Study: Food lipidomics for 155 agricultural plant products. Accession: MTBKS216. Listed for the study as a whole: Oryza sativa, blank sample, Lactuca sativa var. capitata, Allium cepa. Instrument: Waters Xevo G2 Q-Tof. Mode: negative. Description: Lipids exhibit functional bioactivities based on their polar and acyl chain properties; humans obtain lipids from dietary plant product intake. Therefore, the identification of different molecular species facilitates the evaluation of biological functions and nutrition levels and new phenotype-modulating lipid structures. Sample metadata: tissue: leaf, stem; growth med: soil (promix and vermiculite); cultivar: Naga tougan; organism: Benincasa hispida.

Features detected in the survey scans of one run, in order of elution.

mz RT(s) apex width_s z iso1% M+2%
219.850 735 2.8e2 3 - - -
324.718 735 2.3e2 2 - - -
671.468 735 7.6e2 6 - - -
322.719 735 4.8e2 3 - - -
257.824 736 2.3e2 1 - - -
951.526 737 3.7e2 2 - - -
144.885 737 3.5e2 3 - - -
197.809 737 7.2e2 5 - - -
201.957 737 2.0e2 2 - - -
245.948 737 5.4e2 3 - - -
696.467 737 3.6e2 2 - - -
219.844 738 3.7e2 4 - - -
137.033 738 2.2e2 3 - - -
937.549 738 2.8e2 3 - - -
130.993 738 4.8e2 1 - - -
199.804 738 3.2e2 2 - - -
243.903 738 2.0e2 3 - - -
693.454 738 4.6e2 2 - - -
691.443 738 4.0e2 2 - - -
106.041 738 3.1e2 1 - - -
195.813 739 5.0e2 4 - - -
756.450 739 3.1e2 7 - - -
693.447 740 3.9e2 2 - - -
672.475 740 2.9e2 5 - - -
938.545 740 2.6e2 3 1 28 -
695.475 741 5.8e2 5 - - -
299.201 741 4.9e2 4 - - -
694.439 741 2.7e2 1 - - -
144.879 742 3.9e2 4 - - -
670.444 742 3.5e2 3 - - -
137.035 742 2.4e2 2 - - -
693.455 742 5.1e2 3 - - -
106.040 742 2.7e2 3 - - -
221.841 742 2.5e2 4 - - -
136.052 742 2.2e2 3 - - -
732.453 742 2.9e2 2 - - -
195.816 742 4.4e2 2 - - -
320.722 742 3.5e2 6 - - -
697.485 742 2.4e2 3 - - -
255.827 743 2.2e2 2 - - -
322.718 744 5.0e2 5 - - -
123.055 744 3.1e2 2 - - -
754.436 744 2.6e2 2 - - -
197.805 744 3.8e2 2 - - -
219.850 744 3.2e2 3 - - -
231.925 745 2.6e2 3 - - -
243.901 745 4.1e2 3 - - -
142.880 745 3.8e2 2 - - -
144.883 746 3.3e2 5 - - -
219.842 746 3.4e2 4 - - -
732.436 746 2.0e2 2 - - -
139.009 746 2.6e2 1 - - -
221.846 746 3.6e2 3 - - -
694.460 747 4.5e2 1 - - -
112.993 747 4.0e2 2 - - -
136.052 747 2.0e2 3 - - -
937.536 747 2.1e2 1 - - -
146.968 748 5.0e2 6 - - -
670.453 748 2.4e2 1 - - -
324.711 748 2.1e2 2 - - -
672.475 748 2.3e2 6 - - -
243.902 748 2.3e2 4 - - -
756.431 749 2.0e2 2 - - -
197.811 749 6.4e2 4 - - -
257.821 749 3.0e2 4 - - -
320.725 749 2.7e2 2 - - -
691.446 749 4.9e2 2 1 66 -
150.070 750 2.1e2 2 - - -
142.881 750 3.4e2 2 - - -
670.456 750 3.5e2 3 - - -
189.862 750 2.5e2 1 - - -
732.452 751 3.9e2 2 - - -
182.836 751 3.1e2 2 - - -
299.212 751 4.6e2 2 - - -
124.053 751 2.2e2 2 - - -
694.465 751 2.9e2 1 - - -
322.717 751 4.6e2 4 - - -
187.944 751 3.3e2 4 - - -
199.807 751 2.5e2 8 - - -
148.054 751 2.1e2 3 - - -
162.895 751 2.0e2 1 - - -
123.057 752 2.2e2 3 - - -
134.037 752 2.8e2 5 - - -
159.977 752 2.3e2 4 - - -
671.484 752 6.2e2 2 - - -
691.436 752 3.3e2 2 - - -
146.970 753 4.0e2 2 - - -
124.051 753 2.0e2 2 - - -
157.933 753 5.3e2 2 - - -
670.463 753 3.7e2 4 - - -
672.479 753 3.4e2 1 - - -
197.809 754 5.1e2 2 - - -
110.034 754 4.6e2 3 - - -
195.814 754 4.3e2 2 - - -
320.719 754 5.3e2 9 - - -
937.554 754 2.3e2 2 - - -
121.041 754 2.1e2 3 - - -
756.463 756 2.6e2 2 - - -
195.817 756 2.2e2 3 - - -
219.847 756 4.0e2 1 - - -
